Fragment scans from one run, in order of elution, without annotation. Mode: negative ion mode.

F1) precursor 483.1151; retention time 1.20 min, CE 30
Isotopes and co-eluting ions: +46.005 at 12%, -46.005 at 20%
strong (>30%): 125.0331 145.0132 245.0487 255.2372 303.2228 303.2379 451.0766
medium (5-30%): 148.0075 151.9783 152.9998 215.0394 217.0556 236.0991 255.2254 275.2016 294.1290 311.2046 419.0566
weak (<5%): 137.0635

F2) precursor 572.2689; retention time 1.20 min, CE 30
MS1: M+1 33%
strong (>30%): 61.9891 275.2002 276.2056
medium (5-30%): 253.0894 365.2697
weak (<5%): 142.0470 232.2029 375.2373 490.3390

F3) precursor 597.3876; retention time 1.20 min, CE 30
strong (>30%): 301.2108

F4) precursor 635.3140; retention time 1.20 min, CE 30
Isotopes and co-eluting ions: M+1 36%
strong (>30%): 125.0369
medium (5-30%): 59.0143

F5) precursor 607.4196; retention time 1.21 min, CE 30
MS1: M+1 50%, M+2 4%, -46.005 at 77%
strong (>30%): 59.0147 531.1635
medium (5-30%): 273.1913 492.3577 503.1746 531.1353 563.1838
weak (<5%): 89.0230 227.1996 607.4142

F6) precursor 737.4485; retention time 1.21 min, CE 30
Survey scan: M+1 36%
strong (>30%): 737.4496
weak (<5%): 557.4716

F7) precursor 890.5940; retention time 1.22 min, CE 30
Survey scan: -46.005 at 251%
strong (>30%): 125.0357 750.5554 754.5590 863.5676 890.5831
medium (5-30%): 253.2161 486.2783 737.4525 828.5742
weak (<5%): 61.9874 255.2310

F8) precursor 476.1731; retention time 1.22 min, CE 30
strong (>30%): 61.9899 283.2589 283.2690
medium (5-30%): 153.0003 243.1796 419.2447 419.2792
weak (<5%): 210.0211 378.2469

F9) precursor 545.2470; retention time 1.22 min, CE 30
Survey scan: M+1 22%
strong (>30%): 155.0706 249.1818
medium (5-30%): 61.9872 249.2093

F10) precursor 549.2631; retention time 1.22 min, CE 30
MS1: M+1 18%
strong (>30%): 253.2159 299.0457
medium (5-30%): 253.0939 325.0828 377.2351

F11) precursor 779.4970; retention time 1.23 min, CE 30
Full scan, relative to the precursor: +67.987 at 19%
strong (>30%): 779.4919
weak (<5%): 705.5790 729.5499 729.5764 736.5598

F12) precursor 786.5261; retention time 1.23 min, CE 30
strong (>30%): 750.5514 786.5266
medium (5-30%): 726.5503 726.5803 748.5170
weak (<5%): 179.0534 570.4804 723.4923 779.4895

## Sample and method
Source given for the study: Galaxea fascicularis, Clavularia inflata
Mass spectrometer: ABI Sciex 6600 TripleTOF
Material: whole coral holobiont
Treatment: heat stress (33 °C)
Method: HILIC, negative mode
Time: 72 h
Sample: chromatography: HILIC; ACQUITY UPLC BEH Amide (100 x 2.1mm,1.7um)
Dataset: Lineage-Specific Thermal Tolerance Mechanisms in Stony and Soft Corals: Insights from Photophysiology and Metabolomics
